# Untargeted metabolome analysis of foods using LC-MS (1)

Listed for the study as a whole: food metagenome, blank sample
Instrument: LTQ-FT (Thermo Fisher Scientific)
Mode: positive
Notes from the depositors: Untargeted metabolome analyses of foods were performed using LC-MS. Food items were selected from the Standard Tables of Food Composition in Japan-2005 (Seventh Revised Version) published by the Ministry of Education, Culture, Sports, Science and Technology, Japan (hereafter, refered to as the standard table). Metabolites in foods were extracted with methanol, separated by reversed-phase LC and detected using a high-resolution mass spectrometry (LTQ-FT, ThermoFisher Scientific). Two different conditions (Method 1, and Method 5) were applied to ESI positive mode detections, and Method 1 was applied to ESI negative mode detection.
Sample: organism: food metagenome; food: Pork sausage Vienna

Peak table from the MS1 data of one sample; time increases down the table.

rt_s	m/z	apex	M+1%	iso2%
6091	666.584	1.9e4	43	-
6091	480.489	1.8e4	-	-
6091	741.597	1.6e4	-	-
6091	926.790	1.5e4	-	-
6091	1242.103	1.4e4	108	-
6093	951.842	9.2e4	67	18
6093	914.807	4.5e4	26	-
6093	396.253	4.2e4	26	-
6093	1224.094	3.9e4	83	43
6093	750.583	3.6e4	47	-
6093	617.533	3.5e4	39	-
6093	965.823	2.8e4	87	32
6093	673.541	2.5e4	34	-
6093	286.144	2.4e4	-	-
6093	648.538	2.2e4	-	-
6093	720.563	2.1e4	48	-
6093	595.548	1.8e4	-	-
6093	391.284	1.6e4	-	-
6093	929.820	1.6e4	59	-
6093	925.787	1.5e4	-	-
6093	517.963	1.5e4	-	-
6093	938.822	1.5e4	-	-
6095	817.418	7.9e4	59	16
6095	267.268	4.0e4	25	-
6095	520.714	2.3e4	-	-
6095	841.120	2.2e4	-	-
6095	305.247	2.1e4	-	-
6095	1013.860	1.8e4	79	-
6095	690.543	1.8e4	-	-
6095	520.463	1.6e4	-	-
6095	283.263	1.6e4	-	-
6095	1129.706	1.6e4	-	-
6095	613.819	1.5e4	-	-
6095	979.874	1.4e4	-	-
6096	354.300	6.9e4	20	-
6096	666.586	3.6e4	63	22
6096	297.242	1.8e4	-	-
6096	808.625	1.7e4	-	-
6096	657.567	1.6e4	-	-
6098	1251.152	9.2e4	52	27
6098	609.527	1.8e4	-	-
6098	937.818	1.7e4	-	-
6098	520.337	1.7e4	-	-
6098	1266.133	1.6e4	-	-
6100	879.802	4.1e4	52	-
6100	372.290	2.9e4	21	-
6100	305.247	2.8e4	21	-
6100	738.574	1.6e4	35	-
6102	653.572	6.3e4	38	-
6102	641.359	2.3e4	-	-
6104	336.326	3.4e4	22	-
6104	1286.169	2.4e4	86	50
6104	394.332	1.8e4	-	-
6104	610.338	1.8e4	54	-
6104	611.183	1.6e4	62	-
6105	384.253	3.4e4	30	-
6105	368.262	1.7e4	-	-
6107	541.367	5.3e4	27	-
6107	280.263	1.6e4	-	-
6109	290.247	5.4e4	33	-
6109	388.285	4.2e4	22	-
6109	563.348	2.6e4	-	-
6112	535.328	3.6e4	32	-
6114	843.532	2.4e4	61	-
6114	711.510	1.6e4	-	-
6114	524.337	1.5e4	42	-
6116	938.826	5.9e4	27	-
6116	606.354	1.6e4	-	-
6117	400.284	1.9e4	-	-
6120	612.575	2.9e4	36	-
6127	639.539	1.5e4	55	-
6129	509.312	3.8e4	21	-
6129	610.338	2.4e4	37	-
6131	791.500	4.1e4	54	-
6131	1286.168	1.9e4	109	-
6132	1250.123	4.0e4	92	49
6132	708.538	2.9e4	53	-
6132	897.813	2.3e4	67	-
6132	654.574	2.0e4	-	-
6132	396.247	1.9e4	39	-
6134	398.305	3.2e4	-	-
6134	401.283	2.4e4	-	-
6134	937.804	2.2e4	61	-
6134	954.861	1.6e4	-	-
6134	688.571	1.6e4	-	-
6134	255.229	1.5e4	-	-
6134	720.563	1.5e4	-	-
6136	639.557	7.0e4	38	-
6136	1120.603	4.5e4	-	-
6136	509.456	3.8e4	-	-
6136	1122.352	3.6e4	-	-
6136	1071.512	3.1e4	72	-
6136	1264.129	3.0e4	113	48
6136	286.144	2.9e4	-	-
6136	567.517	2.8e4	-	-
6136	1088.539	2.8e4	77	-
6136	1093.494	2.7e4	74	-
6136	519.585	1.7e4	71	-
6136	562.510	1.7e4	-	-
6136	1118.858	1.6e4	-	-
